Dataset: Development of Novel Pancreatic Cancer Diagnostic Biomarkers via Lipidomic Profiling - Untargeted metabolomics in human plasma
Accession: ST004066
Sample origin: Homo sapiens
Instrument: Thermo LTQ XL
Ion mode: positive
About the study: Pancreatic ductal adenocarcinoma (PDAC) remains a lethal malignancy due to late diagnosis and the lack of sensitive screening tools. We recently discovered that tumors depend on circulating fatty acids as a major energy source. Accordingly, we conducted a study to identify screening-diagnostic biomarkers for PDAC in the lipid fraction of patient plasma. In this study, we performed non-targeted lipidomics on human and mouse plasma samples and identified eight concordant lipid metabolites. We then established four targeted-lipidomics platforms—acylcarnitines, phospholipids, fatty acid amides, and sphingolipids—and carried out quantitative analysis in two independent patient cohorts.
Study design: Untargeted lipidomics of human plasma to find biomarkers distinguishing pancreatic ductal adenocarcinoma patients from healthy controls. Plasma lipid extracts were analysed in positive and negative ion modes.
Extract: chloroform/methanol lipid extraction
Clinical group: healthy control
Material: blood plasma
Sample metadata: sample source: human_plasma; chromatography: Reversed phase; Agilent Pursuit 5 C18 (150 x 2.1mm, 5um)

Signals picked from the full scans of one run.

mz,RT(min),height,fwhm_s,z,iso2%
302.143,0.26,6.3e5,10,-,-
121.122,0.27,5.2e7,6,-,-
302.143,0.89,7.4e5,40,-,-
121.122,1.00,5.0e7,3,-,-
115.199,1.07,5.0e5,3,-,-
62.068,1.08,7.1e5,7,-,-
199.168,1.08,6.6e5,4,-,-
121.122,1.11,6.3e7,8,-,-
138.906,1.13,1.6e6,3,-,-
140.903,1.13,1.1e6,2,-,-
80.947,1.15,2.4e6,7,-,-
162.112,1.15,1.8e6,2,-,-
114.066,1.15,1.3e6,6,-,-
96.921,1.16,1.0e6,2,-,-
203.052,1.17,7.6e6,12,-,-
116.070,1.17,1.2e6,4,-,-
216.922,1.22,1.8e6,4,-,-
281.171,1.23,2.5e6,17,-,-
157.083,1.23,2.3e6,18,-,-
140.068,1.23,2.2e6,8,-,-
115.036,1.23,1.2e6,4,-,-
83.046,1.24,1.4e7,13,-,-
301.140,1.24,1.0e7,18,1,-
118.086,1.24,2.9e6,16,-,-
90.976,1.25,5.3e6,11,-,-
116.070,1.25,1.3e6,4,-,-
219.026,1.27,2.3e6,13,-,-
158.963,1.28,4.1e6,11,-,-
226.951,1.28,3.4e6,10,-,-
317.114,1.28,2.0e6,13,-,-
242.924,1.28,1.3e6,4,-,-
106.950,1.28,1.3e6,7,-,-
132.101,1.38,7.0e6,17,-,-
166.086,1.38,2.7e6,13,-,-
245.135,1.41,2.6e6,3,-,-
399.243,1.43,1.3e6,11,-,-
205.075,1.44,1.7e6,15,-,-
145.017,1.45,1.5e6,11,-,-
185.114,1.55,1.8e6,5,-,-
163.132,1.55,3.4e6,5,-,-
207.158,1.55,2.9e6,5,-,-
229.140,1.55,2.8e6,5,-,-
391.229,1.60,2.1e6,5,-,-
359.203,1.61,2.4e6,6,-,-
135.101,1.66,1.0e6,4,-,-
280.162,1.66,1.0e6,5,-,-
405.244,1.71,1.3e6,4,-,-
373.218,1.71,1.0e6,2,-,-
376.258,1.80,4.2e7,15,1,2
393.285,1.83,1.6e7,17,1,-
398.240,1.84,1.0e7,31,1,-
104.115,1.85,1.7e6,114,-,-
121.122,1.88,5.4e7,54,1,-
103.111,1.88,2.4e7,146,-,-
61.064,1.88,1.5e7,143,-,-
79.075,1.88,5.3e6,116,-,-
205.075,1.99,1.7e6,82,-,-
83.046,2.02,7.2e5,8,-,-
135.101,2.03,9.9e5,70,-,-
286.143,2.05,2.9e6,8,-,-
316.247,2.17,1.4e6,10,-,-
145.017,2.17,1.3e6,79,-,-
432.236,2.17,9.2e5,7,-,-
189.096,2.17,6.3e5,6,-,-
62.068,2.28,5.8e5,6,-,-
260.236,2.34,4.2e6,6,1,-
121.122,2.36,4.8e7,9,-,-
83.046,2.38,7.1e5,41,-,-
199.169,2.51,1.1e6,50,-,-
121.122,2.62,5.2e7,97,-,-
245.174,2.64,6.8e5,2,-,-
302.143,2.87,1.1e6,45,-,-
288.289,2.90,2.8e6,10,-,-
259.190,2.98,2.2e7,7,1,-
281.171,2.98,9.4e6,7,1,-
185.117,2.98,1.9e6,7,-,-
276.216,2.98,1.6e6,6,-,-
260.236,3.02,4.0e6,5,-,-
149.023,3.03,2.5e6,22,-,-
205.085,3.06,4.7e6,42,-,-
279.158,3.06,2.0e7,46,1,-
301.140,3.06,9.4e6,20,1,-
393.310,3.15,2.8e7,5,1,-
415.292,3.15,1.5e6,5,-,-
288.289,3.16,2.2e6,8,-,-
290.283,3.22,4.1e6,8,-,-
199.169,3.36,6.9e7,5,1,-
287.221,3.36,5.0e7,5,1,-
309.203,3.36,2.7e7,6,1,-
304.248,3.36,2.4e7,5,1,-
111.116,3.36,1.6e7,5,-,-
149.023,3.43,1.8e6,24,-,-
281.171,3.44,1.1e6,21,-,-
302.143,3.50,1.1e6,20,-,-
468.307,3.56,2.2e6,4,-,-
135.101,3.62,7.0e5,24,-,-
494.323,3.69,4.2e6,5,1,-
568.338,3.80,1.8e6,4,-,-
544.338,3.82,2.0e6,5,-,-
520.338,3.86,1.2e7,5,1,-
